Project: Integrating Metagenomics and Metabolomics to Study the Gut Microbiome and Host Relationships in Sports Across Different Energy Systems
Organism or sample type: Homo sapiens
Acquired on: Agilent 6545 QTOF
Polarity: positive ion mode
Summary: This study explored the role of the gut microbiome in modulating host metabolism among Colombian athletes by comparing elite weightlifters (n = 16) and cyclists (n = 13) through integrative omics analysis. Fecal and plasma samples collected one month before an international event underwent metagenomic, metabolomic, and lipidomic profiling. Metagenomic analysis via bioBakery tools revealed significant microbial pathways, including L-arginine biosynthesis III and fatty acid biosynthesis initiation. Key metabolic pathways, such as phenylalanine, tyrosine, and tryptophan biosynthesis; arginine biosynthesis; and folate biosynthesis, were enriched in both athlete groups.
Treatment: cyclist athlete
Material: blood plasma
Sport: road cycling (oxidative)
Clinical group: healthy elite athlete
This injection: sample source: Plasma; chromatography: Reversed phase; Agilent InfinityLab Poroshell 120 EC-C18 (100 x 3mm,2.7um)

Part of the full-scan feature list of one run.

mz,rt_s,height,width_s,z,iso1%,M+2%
821.586,809,1.2e3,24,-,-,-
861.493,809,1.1e3,12,-,-,-
867.541,809,1.1e3,8,-,-,-
157.123,810,3.6e3,4,-,-,-
97.065,810,3.2e3,5,-,-,-
97.102,810,3.0e3,8,-,-,-
287.222,810,2.8e3,6,-,-,-
167.107,810,2.3e3,8,-,-,-
55.055,810,2.3e3,11,-,-,-
203.129,810,2.1e3,5,-,-,-
463.342,810,1.8e3,18,-,-,-
101.060,810,1.8e3,18,-,-,-
524.451,810,1.7e3,21,-,-,-
355.070,810,1.6e3,5,-,-,-
416.366,810,1.3e3,20,-,-,-
912.524,810,1.1e3,24,-,-,-
74.937,810,1.1e3,8,-,-,-
688.521,811,3.5e3,8,-,-,-
572.369,811,3.3e3,5,1,38,-
95.086,811,2.5e3,18,-,-,-
281.052,811,1.7e3,6,-,-,-
81.070,811,1.5e3,9,-,-,-
754.567,811,1.3e3,5,-,-,-
93.070,811,1.3e3,14,-,-,-
319.299,811,1.2e3,12,-,-,-
736.519,812,1.6e3,15,1,50,-
860.667,812,1.3e3,25,-,-,-
467.374,812,1.2e3,4,-,-,-
644.494,813,5.5e3,5,1,32,-
505.350,813,4.6e3,5,-,-,-
450.319,813,3.4e3,8,-,-,-
228.232,813,3.0e3,5,-,-,-
282.280,813,2.6e3,9,-,-,-
579.221,813,2.1e3,19,-,-,-
223.169,813,2.1e3,5,-,-,-
679.508,813,1.4e3,30,-,-,-
736.579,813,1.1e3,6,-,-,-
692.496,814,1.6e3,29,-,-,-
861.506,814,1.2e3,23,-,-,-
795.663,814,1.1e3,6,-,-,-
774.524,814,1.1e3,4,-,-,-
199.169,815,4.2e3,5,-,-,-
648.469,815,2.2e3,12,1,45,-
587.456,815,1.1e3,39,-,-,-
600.469,816,5.4e3,6,1,29,-
346.009,816,1.3e3,26,-,-,-
552.403,817,2.9e3,5,1,33,-
344.317,817,2.9e3,4,-,-,-
881.515,817,1.3e3,4,-,-,-
230.248,817,1.2e3,19,-,-,-
556.442,818,6.2e3,5,1,40,-
574.265,818,2.2e3,14,-,-,-
118.967,818,1.9e3,59,-,-,-
890.517,818,1.2e3,9,-,-,-
71.086,818,1.1e3,6,-,-,-
604.442,819,2.1e3,12,-,-,-
733.613,819,1.4e3,5,-,-,-
165.055,819,1.2e3,9,-,-,-
288.254,819,1.1e3,8,-,-,-
532.374,820,2.3e3,6,-,-,-
531.366,820,1.8e3,6,-,-,-
560.416,820,1.7e3,24,-,-,-
580.418,820,1.5e3,6,-,-,-
431.353,820,1.1e3,33,-,-,-
621.497,820,1.1e3,7,-,-,-
512.415,821,7.1e3,5,1,32,-
105.033,821,2.2e3,22,-,-,-
530.359,821,1.7e3,5,-,-,-
785.692,821,1.6e3,9,-,-,-
823.537,821,1.3e3,43,-,-,-
734.617,821,1.3e3,6,-,-,-
561.415,822,2.4e3,6,-,-,-
516.388,822,1.4e3,7,-,-,-
590.452,822,1.2e3,11,-,-,-
480.336,822,1.1e3,11,-,-,-
468.390,823,7.1e3,5,1,27,-
129.018,823,4.4e3,6,-,-,-
425.216,823,4.3e3,5,-,-,-
399.326,823,3.7e3,5,-,-,-
558.403,823,2.9e3,8,-,-,-
139.002,823,2.1e3,5,-,-,-
725.556,823,2.0e3,63,-,-,-
451.364,823,2.0e3,5,-,-,-
111.008,823,1.6e3,10,-,-,-
800.542,823,1.4e3,16,-,-,-
716.520,823,1.3e3,29,-,-,-
787.723,823,1.3e3,15,-,-,-
361.223,823,1.2e3,9,-,-,-
376.320,824,7.2e3,6,1,29,-
325.180,824,5.6e3,5,-,-,-
77.941,824,4.2e3,105,-,-,-
481.351,824,3.8e3,7,-,-,-
339.271,824,2.6e3,9,-,-,-
163.076,824,2.2e3,21,-,-,-
380.318,824,1.8e3,9,-,-,-
628.462,824,1.8e3,12,-,-,-
93.956,824,1.6e3,40,-,-,-
726.546,824,1.1e3,20,-,-,-
672.489,824,1.1e3,29,-,-,-
198.185,824,1.1e3,11,-,-,-
